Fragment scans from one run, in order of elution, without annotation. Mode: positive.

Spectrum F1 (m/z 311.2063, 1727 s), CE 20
strong (>30%): 295.171

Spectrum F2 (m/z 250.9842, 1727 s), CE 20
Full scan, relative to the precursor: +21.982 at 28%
strong (>30%): 241.988 223.976 196.965

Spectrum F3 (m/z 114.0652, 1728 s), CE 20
strong (>30%): 70.064

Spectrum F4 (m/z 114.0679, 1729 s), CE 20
strong (>30%): 70.065

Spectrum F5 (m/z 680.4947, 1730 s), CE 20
strong (>30%): 664.458 663.456
medium (5-30%): 607.394

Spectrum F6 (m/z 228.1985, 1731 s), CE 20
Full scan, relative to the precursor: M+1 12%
strong (>30%): 109.101 95.086 81.070 67.054

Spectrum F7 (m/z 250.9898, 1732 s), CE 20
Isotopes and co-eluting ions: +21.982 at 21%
strong (>30%): 241.986 223.976 196.965

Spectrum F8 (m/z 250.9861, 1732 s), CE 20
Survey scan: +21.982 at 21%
strong (>30%): 250.987 241.987 223.976 196.966

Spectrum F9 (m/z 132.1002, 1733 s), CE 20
strong (>30%): 73.065

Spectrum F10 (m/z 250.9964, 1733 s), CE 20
strong (>30%): 241.985 223.976 196.965

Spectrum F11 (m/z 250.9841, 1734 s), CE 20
strong (>30%): 250.987 241.987 223.976

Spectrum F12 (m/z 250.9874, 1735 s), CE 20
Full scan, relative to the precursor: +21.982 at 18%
strong (>30%): 250.987 241.986 223.977 196.966

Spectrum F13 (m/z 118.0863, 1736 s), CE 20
strong (>30%): 72.081

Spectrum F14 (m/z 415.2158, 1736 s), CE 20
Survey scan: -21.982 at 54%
strong (>30%): 119.084

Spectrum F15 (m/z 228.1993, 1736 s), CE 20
strong (>30%): 109.101 95.086 81.070

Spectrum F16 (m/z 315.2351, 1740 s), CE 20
strong (>30%): 315.232 91.054

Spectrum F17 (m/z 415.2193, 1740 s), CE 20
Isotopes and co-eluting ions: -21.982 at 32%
strong (>30%): 119.086

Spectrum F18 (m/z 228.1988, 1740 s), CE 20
strong (>30%): 109.102 95.085 83.085 81.070 69.070

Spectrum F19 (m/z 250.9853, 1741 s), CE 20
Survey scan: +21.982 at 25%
strong (>30%): 241.987 223.977 196.964

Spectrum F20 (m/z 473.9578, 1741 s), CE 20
strong (>30%): 473.962

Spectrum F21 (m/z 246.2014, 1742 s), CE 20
strong (>30%): 246.206

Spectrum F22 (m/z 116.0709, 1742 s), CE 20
strong (>30%): 72.080

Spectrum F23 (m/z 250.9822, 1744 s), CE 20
strong (>30%): 241.986 223.975 196.964

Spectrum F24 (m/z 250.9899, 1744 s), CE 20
strong (>30%): 250.989 241.986 223.977 196.966

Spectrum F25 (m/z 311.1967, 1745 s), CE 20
strong (>30%): 311.201 91.054

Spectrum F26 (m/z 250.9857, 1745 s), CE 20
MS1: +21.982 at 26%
strong (>30%): 250.988 241.987 223.976 196.965

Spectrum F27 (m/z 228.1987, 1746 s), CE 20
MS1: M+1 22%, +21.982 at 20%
strong (>30%): 109.101 95.085 83.086 81.070 67.054

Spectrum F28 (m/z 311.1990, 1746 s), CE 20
strong (>30%): 311.199 91.053

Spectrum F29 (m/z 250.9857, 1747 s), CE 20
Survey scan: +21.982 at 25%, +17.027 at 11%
strong (>30%): 250.986 241.986 223.976 196.964

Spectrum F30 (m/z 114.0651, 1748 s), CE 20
strong (>30%): 114.067

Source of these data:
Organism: Homo sapiens
Instrument: Bruker Impact II QqTOF
Study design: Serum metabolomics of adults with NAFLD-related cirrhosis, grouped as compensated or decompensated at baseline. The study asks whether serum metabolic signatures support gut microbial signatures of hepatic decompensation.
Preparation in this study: Serum extracted with methanol and methyl tert-butyl ether, polar phase reconstituted in acetonitrile/water; HILIC (SeQuant ZIC-pHILIC) LC-MS/MS on Bruker Impact II QqTOF, data-dependent acquisition, positive mode.
Run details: material: serum; clinical group: compensated NAFLD-related cirrhosis; method: HILIC; SeQuant ZIC-pHILIC Column; Bruker Impact II QqTOF; chromatography: HILIC; SeQuant ZIC-pHILIC Column
Study: Cirrhosis-related metabolomics study
